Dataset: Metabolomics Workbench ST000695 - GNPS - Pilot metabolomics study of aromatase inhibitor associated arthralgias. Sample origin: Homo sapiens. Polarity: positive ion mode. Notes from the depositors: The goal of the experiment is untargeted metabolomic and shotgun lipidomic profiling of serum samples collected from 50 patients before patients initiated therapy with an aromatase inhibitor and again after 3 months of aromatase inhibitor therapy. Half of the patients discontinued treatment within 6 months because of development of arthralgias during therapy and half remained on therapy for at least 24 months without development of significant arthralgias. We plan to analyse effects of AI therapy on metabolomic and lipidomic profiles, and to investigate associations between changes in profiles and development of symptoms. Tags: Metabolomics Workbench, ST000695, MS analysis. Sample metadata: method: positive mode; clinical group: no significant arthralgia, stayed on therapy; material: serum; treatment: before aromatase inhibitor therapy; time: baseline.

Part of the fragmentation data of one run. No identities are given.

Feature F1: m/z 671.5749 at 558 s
147.1184 = 334
161.1324 = 253
175.1475 = 225
203.1792 = 209
215.1758 = 215
229.2008 = 355
243.2118 = 393
257.2221 = 263
259.2397 = 208
285.2467 = 238
287.2838 = 209
303.2416 = 363
367.3372 = 989
369.3512 = 10000
636.5946 = 1747
636.6293 = 326
654.6171 = 405
671.5762 = 7144

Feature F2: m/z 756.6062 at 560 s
100.1155 = 88
184.0716 = 377
337.2420 = 1586
355.2529 = 453
373.2629 = 89
397.2875 = 187
416.2927 = 124
483.3712 = 109
551.5187 = 90
636.5419 = 56
696.5880 = 3411
714.5980 = 182
739.6243 = 60
756.6061 = 10000

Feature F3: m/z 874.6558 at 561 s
195.0347 = 230
217.0178 = 4219
615.5038 = 103
678.4468 = 121
680.6179 = 10000
857.7125 = 194
874.6495 = 9639

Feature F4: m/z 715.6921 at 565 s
59.0624 = 10000
195.0329 = 7020
370.3621 = 4837
372.1582 = 1212
411.3652 = 3822

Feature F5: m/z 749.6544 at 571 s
59.0654 = 3729
184.0766 = 1882
184.0895 = 627
185.0741 = 2516
195.0686 = 1291
367.3547 = 2658
555.4450 = 3267
650.6860 = 2948
691.2840 = 4863
731.7248 = 10000
732.7659 = 6883

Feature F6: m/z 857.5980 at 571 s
59.0626 = 1123
116.9695 = 420
184.0727 = 1086
195.0360 = 6004
574.4935 = 236
626.5107 = 246
663.5377 = 380
663.5610 = 190
758.5665 = 610
760.5930 = 611
762.4940 = 680
762.5237 = 815
774.5462 = 1291
792.5363 = 900
792.5712 = 624
799.6926 = 209
840.6970 = 923
857.5969 = 10000

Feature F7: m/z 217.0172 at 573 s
83.0513 = 474
98.9598 = 172
98.9772 = 213
101.0599 = 174
111.0454 = 710
115.9624 = 283
127.0779 = 130
129.0615 = 131
133.9768 = 161
139.0306 = 136
155.0693 = 1353
157.9718 = 286
158.0119 = 199
173.0816 = 932
175.9832 = 990
175.9930 = 359
199.0964 = 163
217.0183 = 10000

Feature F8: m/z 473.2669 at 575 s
59.0624 = 2158
116.9680 = 1927
134.9780 = 448
152.9873 = 715
195.0366 = 7803
237.0815 = 5190
279.0899 = 3174
279.1057 = 621
413.2770 = 881
473.2647 = 10000

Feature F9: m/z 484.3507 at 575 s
101.0594 = 3398
217.1483 = 837
275.1878 = 2198
290.1628 = 323
407.2334 = 382
467.3067 = 4092
467.3267 = 5059
484.3522 = 10000

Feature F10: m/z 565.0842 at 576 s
116.9691 = 222
195.0359 = 2715
268.9494 = 509
310.9969 = 676
329.0101 = 1367
353.0285 = 124
353.0526 = 186
371.0549 = 10000
565.0847 = 1299

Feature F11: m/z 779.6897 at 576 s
59.0626 = 660
221.0468 = 398
222.0438 = 313
467.4201 = 261
473.3299 = 321
474.3362 = 759
491.3253 = 238
492.3445 = 498
575.5025 = 226
577.5132 = 307
578.5023 = 291
714.5692 = 197
726.6102 = 253
744.6233 = 3464
744.6675 = 285
761.7342 = 222
762.6341 = 1315
779.6793 = 10000

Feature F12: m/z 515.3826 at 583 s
59.0600 = 376
59.0628 = 1088
119.0843 = 1869
195.0334 = 2197
195.0438 = 1025
237.0846 = 2637
238.9980 = 378
437.2166 = 2559
515.3842 = 10000

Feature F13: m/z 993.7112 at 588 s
116.9687 = 608
195.0357 = 10000
311.2376 = 170
645.5084 = 195
646.5272 = 196
647.4927 = 783
648.4880 = 668
648.5060 = 1046
664.4454 = 198
672.5163 = 299
843.7157 = 168
951.7207 = 178
975.7520 = 180
976.6758 = 240
976.7133 = 180
976.7487 = 180
976.8809 = 180
993.7136 = 6694

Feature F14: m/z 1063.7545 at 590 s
116.9668 = 482
184.0729 = 68
195.0354 = 5293
237.0832 = 652
238.0873 = 155
239.0834 = 58
827.7532 = 362
847.6735 = 1877
869.6862 = 74
873.6927 = 520
1003.6280 = 598
1063.7434 = 10000

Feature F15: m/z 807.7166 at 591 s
59.0634 = 1129
184.0746 = 415
185.0776 = 97
508.4356 = 57
548.4643 = 88
561.4887 = 79
562.4788 = 60
748.4786 = 80
748.5249 = 57
790.6988 = 71
805.1040 = 59
807.7191 = 10000

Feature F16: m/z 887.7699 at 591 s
313.2745 = 316
314.2719 = 181
339.2882 = 177
574.4876 = 307
575.5015 = 5249
576.5075 = 10000
577.5187 = 2429
578.5209 = 4438
588.4698 = 185
590.4760 = 225
600.5095 = 345
602.5175 = 266
604.5400 = 324
613.4803 = 257
614.4847 = 591
852.7066 = 343
870.7277 = 3743
873.6976 = 661

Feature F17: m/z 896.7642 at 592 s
261.2196 = 65
262.2213 = 56
597.4868 = 517
598.4911 = 1750
599.4945 = 2139
600.5060 = 1036
601.5098 = 1179
602.5195 = 85
861.7278 = 149
878.7387 = 64
879.7349 = 1658
896.7630 = 10000

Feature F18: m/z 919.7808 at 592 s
337.2737 = 1443
338.2762 = 729
572.4753 = 547
573.4893 = 1078
574.4899 = 2213
597.4874 = 3406
598.4917 = 6263
599.5032 = 5608
600.5087 = 10000
620.5302 = 690
621.4879 = 2764
622.4914 = 6179
623.5040 = 1313
624.5044 = 3392
648.5058 = 898
884.7227 = 720
902.7322 = 7213
916.7941 = 557

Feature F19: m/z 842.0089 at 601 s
59.0668 = 720
184.0731 = 6360
185.0807 = 638
333.2523 = 855
521.4568 = 5349
523.4601 = 2144
563.5015 = 4450
571.4730 = 2240
575.5017 = 4496
577.5172 = 3378
603.5319 = 1151
629.9962 = 10000
764.5056 = 2591
806.6859 = 5325
825.7412 = 5387

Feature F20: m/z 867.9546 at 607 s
535.4822 = 3101
549.4858 = 2306
550.4919 = 2667
552.5042 = 2312
561.4740 = 1849
563.7950 = 7531
564.8022 = 6771
565.8102 = 2502
570.5569 = 2552
573.4933 = 2762
577.5197 = 2038
578.5206 = 4975
579.5287 = 10000
580.5306 = 8419
594.5267 = 2151
611.8792 = 4827
809.5845 = 2027
850.7541 = 1781

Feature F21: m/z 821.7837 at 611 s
211.2052 = 183
263.2370 = 254
521.4565 = 3967
522.4599 = 6606
523.4720 = 4695
524.4750 = 7759
547.4723 = 5850
548.4752 = 10000
549.4874 = 3447
550.4906 = 6689
575.5035 = 4424
576.5065 = 9429
577.5186 = 880
578.5217 = 2209
603.5339 = 334
604.5373 = 1138
804.7142 = 833
819.1012 = 378

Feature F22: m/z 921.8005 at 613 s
311.2364 = 661
312.2394 = 383
313.2731 = 496
574.4836 = 409
575.5044 = 6053
576.5076 = 10000
599.5008 = 808
600.5054 = 1494
602.5241 = 429
622.4924 = 599
623.5033 = 1408
624.5095 = 2772
647.5051 = 1163
648.5060 = 2661
649.5188 = 408
650.5234 = 764
903.8315 = 371
904.7479 = 2867

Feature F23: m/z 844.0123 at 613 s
161.1356 = 1379
184.0808 = 982
250.2551 = 573
313.2856 = 1281
523.4958 = 3312
544.5394 = 3378
545.4550 = 9297
549.4863 = 7634
573.4772 = 866
577.5125 = 10000
599.4908 = 1772
786.6057 = 2030
826.8307 = 1040

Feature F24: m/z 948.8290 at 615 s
313.2518 = 931
337.2752 = 446
339.2897 = 561
573.4918 = 523
575.5010 = 609
599.5012 = 2392
601.5198 = 8976
602.5241 = 380
603.5288 = 518
625.5151 = 656
627.5312 = 886
649.5183 = 8657
651.5350 = 10000
653.5493 = 862
675.5385 = 531
677.5455 = 453
913.7640 = 616
931.7739 = 8613

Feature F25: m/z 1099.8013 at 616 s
116.9708 = 293
134.9805 = 112
195.0358 = 9292
245.2005 = 195
599.5052 = 169
855.7486 = 121
872.7392 = 194
872.7702 = 418
877.7267 = 603
878.7425 = 153
879.7238 = 256
899.7843 = 341
904.7464 = 628
905.7444 = 3337
905.7847 = 228
916.8354 = 125
1099.7853 = 10000

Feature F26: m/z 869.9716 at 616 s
184.0770 = 3540
261.2212 = 2530
337.2657 = 2875
523.4718 = 1194
549.4725 = 8562
551.5056 = 2451
573.4842 = 10000
575.5190 = 2503
597.4924 = 8932
599.4981 = 2556
811.6025 = 1486
852.8142 = 4571
853.6841 = 4574
853.7283 = 4574

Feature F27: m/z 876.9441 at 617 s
264.2427 = 326
574.4946 = 813
575.4979 = 2516
576.5005 = 6248
577.5089 = 9427
578.5126 = 10000
579.5170 = 7517
580.5294 = 1142
581.5326 = 648
600.5062 = 1247
601.5113 = 4217
602.5142 = 7399
603.5167 = 5920
604.5292 = 2145
605.5350 = 1639
841.7466 = 712
859.7559 = 7028
873.9561 = 370

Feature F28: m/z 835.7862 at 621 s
523.4720 = 1632
535.4738 = 3457
536.4764 = 6576
537.4872 = 4375
538.4899 = 8141
548.4763 = 1397
549.4862 = 3117
550.4906 = 3163
551.5070 = 1095
561.4887 = 4906
562.4927 = 10000
563.5030 = 2671
564.5093 = 5552
575.5005 = 3871
576.5074 = 8954
577.5192 = 4383
578.5218 = 7073
590.5205 = 2081

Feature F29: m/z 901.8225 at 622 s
576.5068 = 1020
577.5117 = 1453
578.5157 = 1989
579.5240 = 1647
580.5281 = 1245
597.8621 = 1598
599.4982 = 1148
600.5041 = 4161
601.5119 = 8594
602.5176 = 10000
603.5253 = 9084
604.5302 = 8305
605.5388 = 2793
606.5427 = 1865
627.5260 = 1524
628.5307 = 1736
866.7582 = 1019
884.7689 = 9743

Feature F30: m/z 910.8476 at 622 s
262.2525 = 1077
563.5029 = 4330
565.5190 = 2493
577.5157 = 1383
589.5189 = 10000
591.5355 = 3226
611.5027 = 2403
612.6064 = 1481
613.5173 = 2435
623.5029 = 3326
625.5159 = 1201
630.6189 = 3604
637.5180 = 1643
651.5312 = 1004
828.7187 = 1667
892.8454 = 8052
893.7623 = 4689
903.7419 = 985

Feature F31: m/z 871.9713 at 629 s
250.2527 = 2095
572.5637 = 2377
572.5800 = 10000
573.4922 = 7405
574.4944 = 8994
574.5889 = 4763
575.4950 = 6358
575.5327 = 3708
576.5042 = 7006
598.4891 = 2160
598.5996 = 4052
599.4839 = 3243
600.5040 = 7688
600.5954 = 1623
813.6155 = 4408
813.6880 = 1259
854.7169 = 4841
854.8298 = 4197

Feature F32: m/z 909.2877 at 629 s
265.2540 = 509
339.2882 = 600
575.4980 = 783
577.5191 = 1035
599.5068 = 1852
601.5166 = 3435
603.5309 = 3086
604.8277 = 919
605.8402 = 1593
606.8480 = 1848
607.8525 = 1560
608.8619 = 1506
609.8671 = 1170
610.8699 = 670
627.5373 = 1216
883.7778 = 1639
900.8042 = 543
909.2930 = 10000

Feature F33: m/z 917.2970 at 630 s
611.8799 = 1371
612.8842 = 10000
613.8919 = 7109
614.8952 = 783
914.3907 = 120

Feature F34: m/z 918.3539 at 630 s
611.8879 = 336
612.8864 = 2297
613.8901 = 10000
614.8986 = 2269
615.9000 = 147
915.4017 = 170
918.3492 = 7417

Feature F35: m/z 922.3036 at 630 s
577.5091 = 65
612.8866 = 172
613.8899 = 369
614.8937 = 272
615.8970 = 406
616.8984 = 468
617.9064 = 361
922.3038 = 10000

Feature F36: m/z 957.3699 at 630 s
59.0627 = 640
100.1124 = 229
603.5392 = 60
922.2756 = 93
957.3665 = 10000

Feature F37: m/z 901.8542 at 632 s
263.2372 = 508
339.2904 = 544
576.5078 = 642
577.5201 = 1036
578.5234 = 1844
599.5048 = 2158
600.5084 = 3940
601.5179 = 7788
602.5212 = 10000
603.5346 = 6362
604.5368 = 8574
605.5535 = 411
606.5523 = 909
627.5355 = 1058
628.5392 = 2438
866.7697 = 1054
884.7786 = 6621
898.9099 = 689

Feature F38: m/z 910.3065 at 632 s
589.5246 = 206
603.5383 = 243
604.5338 = 174
605.8410 = 2153
606.8553 = 1444
607.8567 = 2104
608.8613 = 1962
608.8919 = 209
609.8629 = 1231
610.8715 = 988
611.8699 = 724
612.9053 = 157
623.5296 = 388
625.5229 = 141
629.5853 = 142
905.7607 = 3464
905.8363 = 170
910.3022 = 10000

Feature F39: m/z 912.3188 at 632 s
264.2681 = 320
591.5322 = 2108
606.8457 = 221
607.8547 = 1805
608.8629 = 2163
609.8675 = 1891
610.8727 = 1606
611.8817 = 1147
612.8840 = 554
613.5176 = 499
613.8848 = 170
614.6253 = 192
625.5185 = 449
627.5310 = 195
639.5323 = 190
894.8615 = 1398
895.7657 = 423
912.3149 = 10000

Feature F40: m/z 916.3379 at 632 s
59.0625 = 139
602.5186 = 61
610.8738 = 409
611.8797 = 5225
612.8864 = 4529
613.8920 = 1621
614.8957 = 178
616.5486 = 63
916.3404 = 10000

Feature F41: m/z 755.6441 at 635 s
59.0645 = 1683
133.1005 = 153
149.1308 = 162
161.1328 = 709
201.1734 = 125
217.1952 = 217
243.2074 = 619
247.2430 = 139
259.2438 = 497
273.2517 = 292
287.2651 = 249
287.2854 = 299
369.3529 = 5508
496.4471 = 197
510.4550 = 399
696.5883 = 233
720.7012 = 355
755.6448 = 10000

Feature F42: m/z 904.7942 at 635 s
59.0627 = 456
580.5300 = 537
581.5365 = 351
601.5073 = 494
602.5217 = 1253
603.5311 = 4188
604.5374 = 7933
605.5377 = 10000
606.5457 = 2020
607.5480 = 1429
630.5513 = 547
631.5601 = 612
887.7881 = 1691

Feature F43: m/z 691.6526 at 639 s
135.1167 = 165
147.1168 = 255
149.1315 = 113
161.1326 = 294
162.1356 = 101
175.1479 = 167
189.1633 = 115
203.1794 = 103
215.1793 = 104
233.2253 = 141
243.2110 = 190
244.2149 = 110
257.2264 = 104
259.2417 = 135
287.2733 = 119
369.3519 = 8018
370.3555 = 10000
674.5948 = 239

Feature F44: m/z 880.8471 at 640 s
577.5172 = 891
578.5202 = 3636
579.5251 = 7811
580.5290 = 10000
581.5304 = 6138
582.5419 = 295
603.5397 = 187
604.5373 = 1473
605.5421 = 3966
606.5432 = 6197
607.5491 = 4266
863.7890 = 805

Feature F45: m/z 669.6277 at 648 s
135.1174 = 147
147.1174 = 204
148.1201 = 189
149.1319 = 146
161.1327 = 209
162.1357 = 197
163.1411 = 121
176.1505 = 130
244.2141 = 167
259.2365 = 140
260.2449 = 143
288.2770 = 126
369.3528 = 2394
370.3562 = 8384
371.3598 = 10000
372.3623 = 4805
652.5994 = 130
669.6303 = 5269

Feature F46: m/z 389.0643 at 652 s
116.9679 = 2866
134.9787 = 432
152.9900 = 178
195.0362 = 10000
329.0057 = 222
371.0547 = 1605
389.0662 = 523

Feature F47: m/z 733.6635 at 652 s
59.0633 = 2443
161.1338 = 251
175.1529 = 78
184.0733 = 1875
195.0322 = 496
233.2364 = 271
273.2568 = 881
313.2837 = 210
369.3529 = 4592
400.1996 = 356
412.3954 = 321
733.6656 = 10000

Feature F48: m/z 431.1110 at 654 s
116.9685 = 1373
134.9802 = 363
152.9880 = 182
195.0363 = 6406
237.0830 = 10000
413.1085 = 183
431.1131 = 1005

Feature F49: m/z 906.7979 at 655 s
266.2573 = 134
576.5000 = 139
577.5183 = 2710
578.5249 = 538
579.5319 = 958
603.5372 = 1300
604.5394 = 4972
605.5450 = 7386
606.5547 = 7618
607.5600 = 10000
608.5704 = 549
609.5751 = 630
631.5649 = 152
632.5707 = 689
633.5797 = 2558
889.8159 = 517

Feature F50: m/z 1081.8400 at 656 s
116.9695 = 330
195.0353 = 8091
232.9980 = 373
579.5288 = 1176
602.5035 = 150
867.8146 = 1799
887.7576 = 2184
1064.9884 = 199
1081.8408 = 10000

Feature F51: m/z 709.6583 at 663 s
59.0621 = 2122
59.0690 = 394
674.4387 = 460
709.6635 = 10000

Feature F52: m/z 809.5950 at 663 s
123.1171 = 166
175.1476 = 376
184.0746 = 1392
321.2092 = 1516
368.1763 = 229
369.3516 = 4167
381.2330 = 1339
536.4863 = 519
550.4926 = 421
564.5200 = 213
626.6072 = 374
650.2959 = 153
749.5809 = 10000
749.6358 = 450
750.5836 = 246
767.5971 = 746
767.6306 = 249
809.5891 = 8726

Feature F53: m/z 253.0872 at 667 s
59.0628 = 4128
88.9379 = 336
114.9533 = 293
116.9677 = 6675
134.9795 = 605
152.9886 = 252
195.0364 = 10000

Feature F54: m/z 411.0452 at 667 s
116.9684 = 186
149.0240 = 102
195.0348 = 1030
217.0175 = 10000
217.1026 = 124
235.0294 = 103
394.2412 = 120
411.0467 = 1997

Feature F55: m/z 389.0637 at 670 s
116.9680 = 2585
134.9783 = 358
152.9884 = 182
195.0362 = 10000
329.0080 = 158
371.0545 = 1677
389.0657 = 612

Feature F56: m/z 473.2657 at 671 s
59.0628 = 2208
116.9679 = 1469
134.9798 = 366
195.0353 = 8320
201.0479 = 115
237.0832 = 9482
279.0942 = 1761
412.9669 = 110
437.1356 = 113
473.2676 = 10000

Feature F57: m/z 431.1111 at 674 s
116.9679 = 1404
134.9803 = 379
152.9886 = 144
195.0364 = 6543
237.0832 = 10000
413.1079 = 109
431.1105 = 907

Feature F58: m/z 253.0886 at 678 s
59.0629 = 4048
88.9375 = 273
114.9524 = 249
116.9683 = 7305
134.9785 = 524
152.9892 = 226
195.0365 = 10000
253.0896 = 1212

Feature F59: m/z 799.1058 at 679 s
217.0174 = 5811
393.0365 = 392
411.0465 = 10000
524.4659 = 204
525.4787 = 104
587.0677 = 383
605.0765 = 3042
799.1066 = 1600

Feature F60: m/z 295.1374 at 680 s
59.0623 = 122
114.9515 = 134
116.9679 = 5200
134.9782 = 630
152.9901 = 155
195.0360 = 9019
237.0832 = 10000
295.1367 = 403

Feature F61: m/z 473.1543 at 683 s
59.0622 = 3532
116.9679 = 1422
134.9841 = 405
195.0355 = 10000
237.0843 = 9805
279.0945 = 1840
279.1463 = 318
388.2090 = 281
413.2747 = 145
473.1576 = 2017

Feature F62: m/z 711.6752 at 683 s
59.0622 = 3213
195.0316 = 743
195.0564 = 186
369.3429 = 1023
378.1722 = 388
411.0429 = 809
622.3903 = 498
622.4149 = 498
640.4178 = 337
658.4093 = 171
676.4469 = 750
693.6923 = 1052
694.4388 = 1403
711.6721 = 10000

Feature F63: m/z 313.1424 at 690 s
59.0633 = 945
65.0383 = 369
91.0552 = 9414
105.0284 = 925
121.0289 = 331
149.0234 = 10000
187.0311 = 787
198.1855 = 332
205.0858 = 2585
221.1248 = 389
222.1227 = 390
226.9888 = 1183
239.0706 = 587
269.0357 = 1803
278.2247 = 349
295.2058 = 495
296.1998 = 1757
313.1461 = 5884

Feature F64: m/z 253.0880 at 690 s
59.0632 = 4417
88.9369 = 246
114.9534 = 217
116.9684 = 6982
134.9789 = 554
152.9900 = 235
195.0368 = 10000
253.0908 = 987

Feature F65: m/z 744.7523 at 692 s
125.1358 = 420
165.1693 = 402
184.0749 = 2811
195.2149 = 362
279.2349 = 567
425.3293 = 442
447.4944 = 3062
464.5193 = 1001
517.4998 = 1280
551.4836 = 839
603.5244 = 1360
603.5389 = 439
684.4148 = 374
709.5014 = 833
709.5641 = 357
727.5629 = 386
727.7383 = 8989
744.7545 = 10000

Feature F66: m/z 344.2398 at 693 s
152.0635 = 371
153.0694 = 296
215.0253 = 613
228.0929 = 195
229.1020 = 196
233.0362 = 437
238.9981 = 203
240.0057 = 327
240.1596 = 379
251.0445 = 454
251.1996 = 417
308.2224 = 470
309.2787 = 186
326.2337 = 1192
327.0115 = 382
327.0786 = 10000
327.2007 = 892
344.2371 = 1421

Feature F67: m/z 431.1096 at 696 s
116.9679 = 1583
134.9776 = 297
152.9898 = 116
195.0358 = 6523
237.0834 = 10000
431.1129 = 975

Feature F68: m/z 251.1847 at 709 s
59.0516 = 548
59.0626 = 959
121.0284 = 1646
131.0006 = 534
149.0232 = 10000
149.0600 = 1290
177.0558 = 1533
191.0251 = 626
191.1050 = 664
193.0206 = 515
193.0533 = 991
205.1231 = 1395
209.0246 = 595
223.9746 = 657
232.9793 = 503
233.1177 = 1362
233.1581 = 608
251.1853 = 4980

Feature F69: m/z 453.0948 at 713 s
195.0387 = 179
217.0185 = 3020
217.1086 = 118
259.0655 = 10000
332.9598 = 362
371.1650 = 111
453.0948 = 3379

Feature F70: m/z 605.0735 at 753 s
217.0178 = 10000
217.1035 = 104
411.0471 = 8359
587.0750 = 125
605.0745 = 1103

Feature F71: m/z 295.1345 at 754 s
59.0621 = 164
114.9513 = 138
116.9679 = 4922
134.9781 = 618
152.9882 = 224
195.0358 = 8872
196.0395 = 156
237.0835 = 10000
295.1378 = 455

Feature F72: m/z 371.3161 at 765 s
59.0626 = 2794
116.9682 = 4433
129.0547 = 351
134.9790 = 441
159.0143 = 195
184.8545 = 289
195.0357 = 10000
206.8989 = 241
232.9811 = 226
237.0809 = 208
268.2628 = 822
268.9509 = 1140
293.0110 = 154
295.0009 = 265
310.9921 = 3189
329.0066 = 3082
353.0425 = 847
354.3729 = 678

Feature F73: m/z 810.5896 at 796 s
184.0732 = 1199
509.4679 = 98
523.4681 = 174
537.4857 = 719
539.4915 = 94
551.5060 = 452
565.5182 = 162
605.5557 = 73
616.1702 = 73
627.5241 = 82
627.5493 = 109
725.5406 = 121
750.2647 = 76
750.4948 = 68
751.5222 = 157
751.5723 = 123
808.0176 = 97
810.6010 = 10000

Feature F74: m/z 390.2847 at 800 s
116.9679 = 4065
117.9718 = 1550
134.9791 = 659
135.9820 = 223
152.9886 = 252
195.0357 = 10000
196.0397 = 9834
279.2293 = 438
329.9627 = 353
330.0095 = 252
336.2518 = 294
354.2661 = 1010
355.2499 = 198
355.2839 = 657
372.0581 = 4395
372.2755 = 357
373.3139 = 500
390.2883 = 798
